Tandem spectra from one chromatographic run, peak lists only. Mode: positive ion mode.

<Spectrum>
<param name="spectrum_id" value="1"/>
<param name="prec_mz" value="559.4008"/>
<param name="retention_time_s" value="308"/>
<Mz>559.397 557.385 279.245 244.983 311.286 541.377 417.296 459.420 509.360 141.127</Mz>
<h>100.0 41.8 19.6 15.8 15.5 15.5 13.6 12.3 12.0 11.4</h>
</Spectrum>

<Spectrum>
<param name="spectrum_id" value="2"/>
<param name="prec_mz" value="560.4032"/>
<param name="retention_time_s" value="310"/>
<Mz>560.400 557.375 337.237 335.217 558.505 374.774 175.037 279.155 506.323 516.423</Mz>
<h>100.0 37.8 27.6 17.8 17.8 16.0 15.6 15.6 15.6 14.9</h>
</Spectrum>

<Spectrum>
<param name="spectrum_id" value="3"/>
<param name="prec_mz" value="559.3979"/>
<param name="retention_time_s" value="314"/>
<Mz>559.400 557.380 339.245 556.377 335.223 405.133 355.231 443.305 263.183 281.172</Mz>
<h>100.0 71.8 10.1 10.1 9.8 8.9 8.3 8.3 7.9 7.4</h>
</Spectrum>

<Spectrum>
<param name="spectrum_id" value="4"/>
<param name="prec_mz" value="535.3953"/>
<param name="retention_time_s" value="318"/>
<Mz>535.397 339.253 533.383 340.256 533.325 391.288 221.157 327.268 279.233 209.783</Mz>
<h>100.0 57.7 50.5 46.5 15.9 15.1 14.9 14.9 13.2 13.0</h>
</Spectrum>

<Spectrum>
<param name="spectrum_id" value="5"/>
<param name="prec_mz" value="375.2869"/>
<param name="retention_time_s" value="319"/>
<Mz>375.286 359.256 331.306 233.227 239.237 362.161 373.345 235.213 359.298</Mz>
<h>100.0 13.3 8.8 8.3 7.5 5.9 5.3 4.5 4.5</h>
</Spectrum>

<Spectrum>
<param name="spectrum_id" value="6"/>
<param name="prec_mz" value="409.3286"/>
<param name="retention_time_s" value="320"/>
<Mz>409.328 391.322 392.319 195.138 125.091 145.097 407.726 363.326 329.323 95.082</Mz>
<h>100.0 12.0 9.5 8.9 8.6 8.0 8.0 7.4 7.0 6.3</h>
</Spectrum>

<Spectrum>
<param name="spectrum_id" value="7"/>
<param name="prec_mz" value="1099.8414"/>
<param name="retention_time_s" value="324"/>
<Mz>561.411 562.416 563.416 559.389 564.422 631.453 634.467 557.386 607.370 635.415</Mz>
<h>100.0 61.9 16.2 10.0 5.5 5.3 4.2 3.5 3.1 3.1</h>
</Spectrum>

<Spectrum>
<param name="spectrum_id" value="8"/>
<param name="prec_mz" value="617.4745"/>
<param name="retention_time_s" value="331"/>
<Mz>615.459 617.477 614.445 540.006</Mz>
<h>100.0 43.2 7.4 6.9</h>
</Spectrum>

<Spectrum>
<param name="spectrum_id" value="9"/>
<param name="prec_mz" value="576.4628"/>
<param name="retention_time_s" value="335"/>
<Mz>279.230 557.461 558.463 573.451 419.354 391.359 463.356 277.211 147.114 539.444</Mz>
<h>100.0 89.6 62.6 58.8 53.3 42.3 38.4 37.9 37.4 37.4</h>
</Spectrum>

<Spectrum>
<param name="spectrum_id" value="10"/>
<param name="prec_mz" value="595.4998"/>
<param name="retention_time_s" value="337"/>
<Mz>575.466 577.480 593.475 557.461 279.230 592.465 576.469 559.479 558.459 593.426</Mz>
<h>100.0 47.5 40.8 39.6 36.1 34.1 31.6 26.6 22.2 22.2</h>
</Spectrum>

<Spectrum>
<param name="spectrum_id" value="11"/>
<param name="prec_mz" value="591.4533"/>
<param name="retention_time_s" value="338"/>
<Mz>591.456 589.441 575.473 588.555 339.249 435.345 557.449 293.246 149.129 577.496</Mz>
<h>100.0 64.8 60.4 34.4 18.8 14.6 12.4 12.3 11.8 11.5</h>
</Spectrum>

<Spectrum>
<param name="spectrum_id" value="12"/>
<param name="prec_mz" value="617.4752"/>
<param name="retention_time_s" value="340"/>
<Mz>615.458 617.476 337.235 540.006 335.218 339.247 477.987 558.013 413.978 299.252</Mz>
<h>100.0 75.2 10.6 8.1 6.7 5.7 4.5 4.0 3.8 3.7</h>
</Spectrum>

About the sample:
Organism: Homo sapiens
Instrument: maXis
Study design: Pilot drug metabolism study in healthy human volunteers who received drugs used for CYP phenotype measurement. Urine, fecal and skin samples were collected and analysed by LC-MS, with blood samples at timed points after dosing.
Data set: DrugMetabolism
Repository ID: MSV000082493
